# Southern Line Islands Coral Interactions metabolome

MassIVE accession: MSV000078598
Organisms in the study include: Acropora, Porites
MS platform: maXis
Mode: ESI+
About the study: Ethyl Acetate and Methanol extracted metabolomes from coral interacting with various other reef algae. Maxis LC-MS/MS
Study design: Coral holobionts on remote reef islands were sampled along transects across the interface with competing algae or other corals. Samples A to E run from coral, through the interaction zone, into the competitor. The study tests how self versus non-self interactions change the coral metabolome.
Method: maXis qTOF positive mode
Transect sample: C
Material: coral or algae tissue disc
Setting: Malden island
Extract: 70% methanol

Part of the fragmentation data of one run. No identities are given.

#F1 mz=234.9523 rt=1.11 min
96.996/368
136.925/324
150.975/298
154.945/350
168.946/333
168.985/359
180.919/368
191.968/350
196.948/333
198.929/648
202.950/421
208.925/298
216.939/999
234.950/719

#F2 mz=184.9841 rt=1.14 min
98.965/291
115.968/999
116.970/266
118.946/350
120.960/283
128.971/308
134.975/508
138.953/350
140.964/375
141.929/341
146.984/416
148.952/283
174.984/599
175.988/283

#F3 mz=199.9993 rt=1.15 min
62.895/425
91.051/455
120.953/386
125.063/317
133.948/366
135.943/326
138.954/969
140.966/475
156.962/999
158.970/831
174.979/435
176.981/425
190.914/59

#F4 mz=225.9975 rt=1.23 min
95.052/670
98.962/489
106.073/521
115.969/436
120.951/999
134.940/521
142.939/436
145.929/478
152.955/446
153.924/468
166.963/510
174.986/468
182.971/638
184.968/617

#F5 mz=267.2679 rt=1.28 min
124.004/377
125.982/368
128.896/405
135.051/292
136.059/368
140.020/500
152.923/245
152.955/999
174.941/254
210.883/245
234.999/565
248.908/292
252.836/132

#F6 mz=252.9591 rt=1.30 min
107.086/333
164.095/355
173.934/370
177.125/340
191.924/348
191.945/340
198.927/333
200.948/422
207.945/488
212.931/296
216.929/577
218.936/333
234.953/999
239.931/370

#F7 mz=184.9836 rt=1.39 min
94.076/336
97.955/492
98.960/336
100.898/336
102.970/351
115.965/382
116.972/382
124.974/999
133.980/390
135.959/367
138.967/453
139.987/414
156.974/617
174.991/336

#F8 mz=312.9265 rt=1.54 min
154.930/442
161.095/410
222.941/410
232.917/579
254.903/410
256.871/558
263.881/410
269.918/473
271.934/484
276.906/473
278.930/410
294.913/999
311.146/452
312.922/421

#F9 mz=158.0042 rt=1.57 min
62.980/421
88.951/421
97.960/639
106.967/307
106.995/386
115.968/473
116.932/482
117.069/315
122.936/289
124.968/333
128.021/254
133.982/999
134.942/184
141.075/464

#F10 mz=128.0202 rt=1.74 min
116.931/999

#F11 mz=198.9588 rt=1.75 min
106.991/257
107.088/229
130.977/246
131.049/234
134.942/307
136.929/234
138.952/435
150.968/257
156.075/290
156.963/904
158.955/240
174.972/999
174.997/296
182.944/240

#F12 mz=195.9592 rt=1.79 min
109.016/396
116.931/729
116.972/389
118.939/309
120.942/270
136.921/309
140.959/222
152.949/325
154.931/309
156.963/999
157.960/222
170.967/468
174.976/634
175.935/270

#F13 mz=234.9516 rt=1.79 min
104.957/276
124.976/413
132.991/448
135.081/267
136.927/396
138.959/336
154.928/396
165.912/362
166.965/319
170.926/474
180.917/276
198.927/999
207.059/405
209.951/362

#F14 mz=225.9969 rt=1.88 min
105.965/410
116.931/410
116.975/384
117.962/392
120.938/392
120.954/419
126.967/401
138.963/999
143.961/401
149.908/375
156.991/571
166.953/544
184.971/401
202.976/392

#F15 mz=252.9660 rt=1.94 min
92.889/275
138.964/248
140.072/221
162.003/335
183.954/241
198.907/255
198.932/523
200.931/322
218.944/255
219.923/295
232.886/248
234.953/999
235.947/490
236.939/329

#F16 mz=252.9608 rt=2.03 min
120.953/441
122.918/414
134.949/405
164.886/441
183.917/333
185.060/441
195.915/432
198.931/441
216.941/729
218.930/414
234.949/999
235.949/423
236.939/297
252.964/459

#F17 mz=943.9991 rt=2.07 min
419.371/42
475.059/51
588.681/203
666.830/68
732.579/186
740.276/313
753.624/42
820.645/161
822.642/237
936.122/102
944.001/999

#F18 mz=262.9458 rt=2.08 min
54.958/416
101.947/444
153.014/351
165.964/426
173.926/462
191.952/453
198.933/555
203.864/324
204.763/333
205.861/398
206.985/398
216.942/999
232.911/490
234.953/444

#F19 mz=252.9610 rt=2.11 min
115.967/288
136.082/288
154.935/288
155.970/359
165.922/282
198.924/756
200.925/269
209.936/275
216.937/839
217.941/269
218.935/448
232.959/301
234.954/999
242.162/320

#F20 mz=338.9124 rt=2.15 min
151.144/553
205.815/489
228.272/425
260.919/999
276.923/383
278.931/531
285.867/425
291.872/414
292.045/425
295.193/383
308.879/446
312.201/648
336.109/457
337.263/340

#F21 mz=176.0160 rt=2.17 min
100.996/290
105.950/331
115.965/276
116.976/262
120.953/262
122.949/551
134.942/358
140.958/579
153.041/283
155.059/310
156.963/999
157.962/420
158.964/207
160.101/227

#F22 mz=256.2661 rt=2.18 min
125.937/484
153.953/494
156.976/442
158.932/410
163.954/515
167.918/410
192.943/494
193.909/579
199.921/431
212.923/526
216.949/442
236.950/999
237.940/431
239.931/505

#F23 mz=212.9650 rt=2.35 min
115.970/521
116.936/418
120.953/999
125.984/307
143.981/555
152.953/299
156.929/341
156.973/324
164.970/444
165.027/393
171.121/418
180.968/452
184.936/333
193.009/359

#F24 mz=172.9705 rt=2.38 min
106.991/349
110.932/214
111.044/222
116.930/206
124.974/341
134.942/293
136.977/341
139.949/309
150.011/151
152.950/293
156.961/999
170.964/317

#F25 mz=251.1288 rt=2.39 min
125.063/354
129.068/346
156.984/307
164.919/425
165.042/283
175.070/322
186.922/315
198.925/614
208.816/393
216.937/574
217.903/322
221.923/291
234.948/999
235.949/283

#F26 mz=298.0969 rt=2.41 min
110.106/309
111.148/381
124.972/273
136.045/345
136.061/999
136.080/352
158.910/273
175.154/374
180.895/309
183.879/288
212.917/410
237.861/280
241.905/288
261.920/388

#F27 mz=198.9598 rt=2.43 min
96.936/292
116.930/311
120.949/305
122.953/240
133.018/182
134.939/272
134.991/344
138.953/999
148.962/422
156.962/467
158.962/876
160.046/253
174.974/493
176.982/337

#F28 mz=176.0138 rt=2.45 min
92.899/258
100.958/241
105.866/258
106.962/264
117.945/253
118.963/264
120.957/236
132.067/236
138.952/999
140.952/483
146.972/270
156.963/584
157.965/236
158.965/421

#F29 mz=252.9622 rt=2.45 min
99.993/414
107.014/368
136.061/322
160.900/322
182.935/368
196.916/322
198.928/999
201.945/309
216.938/500
217.941/329
221.926/381
229.925/329
234.946/539
235.793/322

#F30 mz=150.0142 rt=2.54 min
79.508/172
116.932/999

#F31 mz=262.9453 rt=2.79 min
72.997/483
143.034/526
146.977/451
176.916/451
182.931/999
183.938/569
198.927/494
200.937/398
219.110/398
226.924/419
238.924/537
240.882/419
256.836/408
262.945/451

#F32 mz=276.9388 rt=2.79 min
115.965/342
134.943/369
152.953/999
185.911/468
194.910/675
196.906/459
198.937/306
210.866/342
216.938/378
216.959/450
217.959/324
229.920/423
234.957/522

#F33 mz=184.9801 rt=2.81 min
100.934/424
114.954/726
115.968/999
116.952/763
116.970/754
119.975/443
120.955/519
124.974/839
124.990/537
133.979/773
136.975/434
163.901/434
174.964/481
182.898/462

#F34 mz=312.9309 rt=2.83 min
199.076/385
225.080/385
241.939/422
247.049/358
260.890/358
267.154/385
279.899/422
281.880/467
283.912/623
286.939/403
290.887/385
294.913/999
296.916/385
312.931/394

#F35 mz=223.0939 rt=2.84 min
79.899/262
98.963/347
116.936/415
118.933/390
127.108/135
133.904/372
136.061/440
138.963/999
154.077/457
156.975/517
174.992/576
184.967/305
195.910/381
196.917/229

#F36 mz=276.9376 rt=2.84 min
116.929/946
117.965/536
134.947/463
162.939/789
164.924/515
167.918/421
198.927/421
210.929/831
210.967/452
215.910/442
230.933/999
233.130/431
234.952/452
269.927/579

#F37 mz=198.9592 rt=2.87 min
113.967/242
116.932/237
119.896/242
120.949/205
121.956/221
122.938/216
130.031/210
138.951/999
140.959/237
141.953/237
156.966/725
157.965/263
174.971/216
192.880/289

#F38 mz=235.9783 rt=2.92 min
100.990/842
114.031/999
122.967/920
125.043/627
126.967/548
147.970/627
177.899/842
184.971/587
198.938/940
200.923/861
208.000/431
208.931/685
216.946/842

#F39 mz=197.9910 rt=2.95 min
68.102/345
120.942/495
120.957/467
122.949/299
134.940/392
138.948/821
138.970/430
139.951/439
140.975/318
156.963/999
160.913/345
166.973/430
174.977/821
175.969/290

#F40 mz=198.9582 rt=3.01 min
101.949/500
109.097/422
115.967/544
120.955/488
122.954/500
128.068/422
134.941/500
135.039/533
136.056/500
138.957/999
139.942/500
156.962/888
168.969/500
174.974/433

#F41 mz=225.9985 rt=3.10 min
98.962/889
101.950/539
102.960/380
104.961/430
110.937/400
115.963/380
116.933/440
118.040/440
128.953/519
132.022/400
138.961/999
140.980/400
148.969/440
184.968/949

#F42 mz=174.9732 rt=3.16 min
98.976/426
105.032/408
111.962/391
116.929/391
120.954/990
122.951/469
124.974/773
138.952/999
140.956/382
154.935/339
156.963/374
157.963/356
158.975/374
174.972/817

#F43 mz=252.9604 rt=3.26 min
102.907/330
111.085/287
149.906/360
156.914/397
193.939/426
198.927/786
202.922/433
216.938/999
218.942/360
234.941/536
234.958/529
235.951/588
236.940/294
239.931/353

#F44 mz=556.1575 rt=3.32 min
136.061/999
195.075/200
195.202/250
196.947/160
225.088/290
272.167/225
294.871/165
334.312/190
376.950/165
390.907/200
413.270/195
452.091/195
498.213/225
510.846/155

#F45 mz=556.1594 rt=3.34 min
115.041/169
129.104/231
134.030/186
136.061/999
200.990/218
208.103/178
225.080/169
327.099/191
336.408/169
406.811/302
421.775/226
421.861/275
472.416/200
480.226/235

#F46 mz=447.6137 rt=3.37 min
130.108/223
136.064/999
152.061/218
161.060/223
192.079/289
268.102/208
341.232/228
357.817/299
362.823/223
363.199/243
377.353/228
395.087/238
417.836/213
444.255/218

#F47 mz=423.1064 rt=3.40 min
46.976/579
112.054/559
127.045/460
136.061/999
152.056/949
175.036/450
216.089/350
246.034/360
289.040/390
366.860/539
382.026/390
385.891/460
395.225/360
420.868/470

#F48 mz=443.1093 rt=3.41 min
112.052/257
112.067/212
135.032/222
136.059/414
152.057/999
153.061/272
216.086/313
232.064/293
346.052/257
347.928/227
349.909/232
351.389/247
367.432/237
402.858/308

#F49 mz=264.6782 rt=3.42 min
107.082/371
134.880/330
144.930/297
152.948/347
163.148/347
186.126/272
205.941/248
216.908/239
219.941/371
226.927/396
228.928/413
229.941/355
234.946/429
244.934/999

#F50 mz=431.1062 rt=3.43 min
58.044/467
109.102/431
112.052/412
120.083/550
136.060/999
136.080/477
152.054/926
242.044/532
247.942/495
249.194/440
359.370/440
393.229/458
403.386/568
429.173/431

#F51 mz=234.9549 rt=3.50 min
102.932/349
125.935/731
140.975/349
156.981/317
168.973/569
172.927/357
174.982/999
184.967/325
192.959/341
196.958/317
203.938/414
215.153/366
216.948/366
231.949/366

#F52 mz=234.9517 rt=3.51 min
113.963/618
120.955/777
136.925/856
138.964/602
156.975/634
163.041/777
183.914/713
185.971/587
202.979/618
204.032/587
216.952/523
218.159/713
222.921/999
226.148/634

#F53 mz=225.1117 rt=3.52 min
100.958/401
114.957/421
117.069/480
120.953/450
122.971/529
123.922/441
138.963/999
148.955/460
155.973/431
156.931/509
156.971/920
158.965/441
166.046/529
204.923/450

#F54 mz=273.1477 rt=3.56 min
123.077/430
146.097/450
155.015/490
158.100/410
198.921/500
198.941/410
200.922/619
215.893/529
216.906/460
216.947/999
234.952/370
241.933/360
252.959/390
271.174/410

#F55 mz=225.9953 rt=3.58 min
92.059/427
98.963/416
103.960/427
104.959/479
116.976/541
118.985/489
120.920/479
120.953/843
130.006/406
138.962/843
150.958/479
156.974/999
210.089/427
216.961/583

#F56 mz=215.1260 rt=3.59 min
106.956/535
120.955/404
122.969/434
123.960/333
124.968/464
132.950/343
134.001/121
138.979/414
146.991/272
156.956/999
173.995/414
212.914/404

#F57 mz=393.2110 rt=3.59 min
110.068/367
137.134/385
149.022/999
171.150/367
238.153/348
271.892/431
272.178/467
279.220/367
283.866/403
291.053/367
313.144/412
346.867/348
346.893/467
391.203/357

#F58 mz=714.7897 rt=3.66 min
152.053/716
196.959/754
240.129/679
256.926/584
258.139/999
517.332/603
547.288/603
555.804/791
577.933/660
582.834/735
593.972/867
630.774/622
633.927/791
650.709/735

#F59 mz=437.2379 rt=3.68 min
114.054/480
162.993/460
215.142/410
280.909/500
282.064/539
300.062/420
320.813/460
329.064/490
342.890/410
350.424/629
352.824/509
368.879/430
417.356/549
437.233/999

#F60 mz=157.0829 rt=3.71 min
57.037/333
90.949/382
97.959/447
106.966/609
115.970/999
116.929/292
116.974/374
120.937/317
120.969/455
134.977/341
142.069/260
143.072/317
152.950/260
157.086/268

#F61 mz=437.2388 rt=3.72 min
112.086/124
122.103/118
123.119/103
220.881/116
243.900/110
258.184/110
265.103/129
267.063/124
326.121/108
359.842/142
360.858/158
428.836/105
429.508/108
437.237/999

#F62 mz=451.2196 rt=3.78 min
123.117/369
189.996/282
249.112/282
261.875/255
321.887/396
341.249/309
349.196/309
359.355/315
362.816/255
377.129/248
391.191/268
440.178/261
449.299/268
451.214/999

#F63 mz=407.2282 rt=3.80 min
106.071/335
111.096/314
134.942/292
152.055/372
174.084/343
190.139/335
307.876/299
312.162/306
331.187/379
337.812/357
339.233/306
366.971/292
405.247/481
407.228/999

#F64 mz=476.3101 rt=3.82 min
119.035/413
133.085/999
211.103/344
212.844/388
253.022/413
287.073/465
300.124/336
317.381/413
338.987/353
365.196/405
380.920/422
407.855/439
426.842/336
428.299/379

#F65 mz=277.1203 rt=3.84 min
98.066/520
152.945/448
159.042/645
171.836/614
191.104/458
198.931/520
204.869/448
210.075/687
216.937/999
217.904/500
234.948/759
235.953/479
257.130/489
265.884/500

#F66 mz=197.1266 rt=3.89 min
91.055/413
105.071/370
106.996/465
116.977/904
120.955/827
135.053/396
138.060/388
138.956/422
141.989/370
144.964/388
156.961/749
174.976/999
176.977/474
192.134/431

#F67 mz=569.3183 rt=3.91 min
102.055/134
266.134/144
378.216/147
394.893/137
412.823/131
427.991/153
442.708/147
458.228/124
466.711/128
472.283/140
485.410/147
517.844/118
522.820/131
569.315/999

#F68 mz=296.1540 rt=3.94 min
114.095/607
126.031/567
127.084/540
185.116/999
207.120/567
213.932/729
218.925/621
222.948/567
231.922/783
239.932/661
260.232/567
264.167/621
277.975/675
296.152/567

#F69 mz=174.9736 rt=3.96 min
102.092/505
115.967/505
118.970/473
121.954/440
124.975/687
134.945/644
138.949/999
139.005/483
140.950/473
140.969/537
143.063/494
157.957/548
158.969/526
174.972/752

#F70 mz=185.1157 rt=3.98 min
101.950/699
107.949/524
114.951/466
115.973/504
116.970/708
119.964/553
124.972/466
128.957/485
132.931/437
134.947/407
136.945/437
152.950/407
156.978/999
169.034/456

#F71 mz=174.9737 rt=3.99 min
90.901/333
115.092/350
118.937/366
120.954/666
133.980/458
134.945/283
138.950/999
140.959/241
148.019/441
148.082/266
156.959/416
157.963/291
160.946/350
174.972/958

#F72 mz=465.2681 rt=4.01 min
120.086/266
141.049/253
150.098/322
213.176/266
269.139/278
281.176/329
303.097/266
315.834/310
315.890/316
332.866/272
385.989/297
394.861/303
408.833/360
465.262/999

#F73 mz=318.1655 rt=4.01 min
127.034/280
147.076/356
148.077/412
156.137/293
159.065/307
169.047/314
170.053/363
176.900/335
205.131/999
206.140/335
216.144/286
225.047/300
231.180/391
303.159/377

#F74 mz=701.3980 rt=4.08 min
192.239/509
295.916/781
298.304/545
306.252/618
367.292/509
441.232/654
510.713/763
521.379/999
558.840/527
562.776/527
606.788/636
611.755/600
647.060/708
693.925/654

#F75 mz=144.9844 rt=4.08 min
103.958/377
104.009/172
116.055/328
117.954/279
122.018/999
134.936/418

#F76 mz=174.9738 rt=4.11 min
105.077/449
106.061/438
115.971/459
116.931/459
124.974/449
126.969/560
132.902/489
134.947/438
138.953/754
138.984/367
142.982/479
147.177/459
156.964/387
174.972/999

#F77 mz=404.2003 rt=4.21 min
132.061/967
143.084/660
176.077/660
205.082/822
206.934/628
216.135/693
248.102/693
253.903/999
273.921/870
289.892/758
291.865/854
301.143/741
302.132/693
306.216/790

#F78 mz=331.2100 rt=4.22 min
95.081/209
144.000/200
198.919/185
230.926/181
232.113/214
232.907/233
245.070/185
253.266/190
258.145/195
266.111/181
287.178/209
308.911/224
329.179/347
331.210/999

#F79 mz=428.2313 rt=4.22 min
135.060/221
164.914/159
188.111/209
285.151/209
295.190/155
299.142/197
336.883/155
346.900/178
348.292/283
348.782/174
354.219/182
394.936/163
425.229/197
428.229/999

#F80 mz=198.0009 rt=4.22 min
107.086/250
132.036/290
134.942/270
138.959/999
150.960/331
152.943/257
153.066/243
154.077/270
156.961/959
166.965/297
169.070/297
174.976/648
175.976/263
176.968/331

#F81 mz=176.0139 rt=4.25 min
103.041/441
118.963/470
120.950/480
131.088/431
134.942/401
138.955/999
148.957/382
149.950/431
154.980/450
156.965/431
156.982/460
157.965/401
159.095/460
172.996/500

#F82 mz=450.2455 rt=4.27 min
144.076/674
236.136/726
237.036/610
250.175/597
268.124/740
284.852/662
341.413/649
387.343/726
390.341/623
410.162/636
413.275/701
423.227/882
425.232/688
450.242/999

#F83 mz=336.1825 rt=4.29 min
110.087/295
123.061/295
126.962/282
137.080/314
184.122/327
206.150/999
207.158/461
224.135/327
250.903/320
278.907/314
292.903/288
294.916/487
334.174/365
336.180/410

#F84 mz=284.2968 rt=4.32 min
114.947/500
129.100/765
146.912/546
152.056/812
172.057/734
198.922/546
205.964/578
207.094/671
215.881/999
216.940/671
226.927/578
244.930/656
245.937/609
252.959/515

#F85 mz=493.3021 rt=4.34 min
130.090/516
133.085/400
147.107/375
170.066/375
304.089/358
322.376/358
368.880/341
379.894/425
385.195/350
399.860/366
408.036/416
414.883/408
417.437/408
493.300/999

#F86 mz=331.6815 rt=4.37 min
144.072/999
155.055/412
213.126/412
228.103/412
242.900/467
246.987/578
249.895/449
252.918/431
265.161/412
269.175/458
282.917/412
283.919/486
292.876/449
322.887/486

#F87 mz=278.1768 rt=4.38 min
113.972/290
115.965/404
123.071/246
124.084/251
144.036/217
159.013/226
165.106/256
193.142/236
206.121/231
206.154/221
208.091/241
216.906/221
234.947/428
278.176/999

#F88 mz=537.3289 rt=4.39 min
127.028/325
171.007/389
225.182/333
268.066/341
298.943/428
324.154/333
328.162/404
360.212/349
431.469/500
435.015/500
451.487/476
456.835/365
458.206/373
537.337/999

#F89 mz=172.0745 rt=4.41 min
97.991/320
98.970/300
100.954/420
107.072/559
113.963/340
133.975/140
134.942/999
135.947/370
138.951/679
148.986/450
149.979/450
154.988/430
156.961/330

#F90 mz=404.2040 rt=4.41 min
111.029/358
113.108/317
163.041/317
170.055/304
222.110/310
270.133/338
273.099/310
293.101/344
299.125/351
301.131/999
302.146/310
303.135/304
320.246/391
360.261/304

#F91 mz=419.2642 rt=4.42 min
217.126/370
219.021/500
235.118/448
251.130/396
263.727/388
275.187/422
280.889/396
287.333/500
302.370/491
315.148/999
317.133/379
327.823/396
365.367/388
399.864/534
